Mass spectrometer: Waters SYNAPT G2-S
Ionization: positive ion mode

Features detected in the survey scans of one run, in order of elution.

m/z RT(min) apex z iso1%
773.568 12.08 2.8e2 - -
125.083 12.08 2.3e2 - -
571.273 12.08 2.1e2 - -
429.241 12.10 1.1e3 - -
790.655 12.10 3.6e2 - -
173.078 12.10 3.4e2 - -
902.732 12.10 3.2e2 - -
670.631 12.10 3.2e2 - -
931.768 12.10 3.2e2 - -
646.599 12.10 3.1e2 - -
671.454 12.10 3.1e2 - -
971.735 12.10 3.0e2 - -
634.509 12.10 2.4e2 - -
523.474 12.10 2.3e2 - -
429.282 12.10 2.2e2 - -
627.663 12.10 2.1e2 - -
815.600 12.13 5.3e2 - -
814.592 12.13 4.6e2 - -
629.555 12.13 4.5e2 - -
550.417 12.13 4.3e2 - -
351.102 12.13 4.2e2 - -
706.546 12.13 4.1e2 - -
794.685 12.13 3.9e2 - -
774.567 12.13 3.0e2 - -
737.551 12.13 2.7e2 - -
821.576 12.13 2.6e2 - -
592.126 12.13 2.2e2 - -
631.559 12.13 2.0e2 - -
748.555 12.14 4.8e2 - -
790.592 12.14 4.0e2 - -
776.578 12.14 3.7e2 - -
721.525 12.14 3.6e2 - -
151.097 12.14 3.3e2 - -
718.565 12.14 2.5e2 - -
803.619 12.14 2.5e2 - -
731.588 12.14 2.5e2 - -
847.558 12.14 2.1e2 - -
677.476 12.16 6.1e2 - -
626.659 12.16 4.3e2 - -
732.586 12.16 2.9e2 - -
823.318 12.16 2.9e2 - -
776.550 12.16 2.8e2 - -
132.064 12.16 2.7e2 - -
661.504 12.16 2.7e2 - -
577.206 12.16 2.6e2 - -
700.570 12.16 2.4e2 - -
886.719 12.18 9.6e2 - -
628.553 12.18 7.7e2 - -
551.374 12.18 5.6e2 - -
650.484 12.18 4.9e2 - -
752.641 12.18 3.5e2 - -
785.570 12.18 3.1e2 - -
684.204 12.18 2.9e2 - -
915.689 12.18 2.9e2 - -
407.337 12.18 2.8e2 - -
719.522 12.19 1.0e3 1 46
273.168 12.19 4.3e2 - -
575.103 12.19 4.1e2 - -
700.519 12.19 4.0e2 - -
175.133 12.19 2.9e2 - -
590.624 12.19 2.7e2 - -
171.120 12.19 2.5e2 - -
317.087 12.19 2.5e2 - -
809.579 12.19 2.4e2 - -
601.437 12.21 7.0e2 - -
633.508 12.21 6.6e2 - -
639.615 12.21 6.6e2 - -
703.543 12.21 5.4e2 - -
365.137 12.21 5.2e2 - -
489.281 12.21 4.2e2 - -
635.463 12.21 4.1e2 - -
148.087 12.21 4.1e2 - -
228.269 12.21 4.0e2 - -
187.145 12.21 3.6e2 - -
165.113 12.21 3.2e2 - -
817.634 12.21 3.2e2 - -
668.456 12.21 2.3e2 - -
132.965 12.21 2.1e2 - -
335.168 12.23 6.3e2 - -
551.504 12.23 4.8e2 - -
621.452 12.23 4.4e2 - -
714.590 12.23 4.3e2 - -
218.156 12.23 3.0e2 - -
759.501 12.23 2.9e2 - -
635.484 12.23 2.7e2 - -
666.391 12.23 2.7e2 - -
818.620 12.23 2.6e2 - -
187.125 12.23 2.4e2 - -
818.605 12.25 4.6e2 - -
696.584 12.25 3.4e2 - -
816.617 12.25 2.8e2 - -
859.609 12.25 2.8e2 - -
638.609 12.26 1.1e3 - -
733.515 12.26 5.3e2 - -
870.657 12.26 5.2e2 - -
334.338 12.26 4.2e2 - -
946.762 12.26 2.6e2 - -
523.413 12.28 8.8e2 - -
698.592 12.28 8.2e2 1 40
665.388 12.28 5.6e2 - -
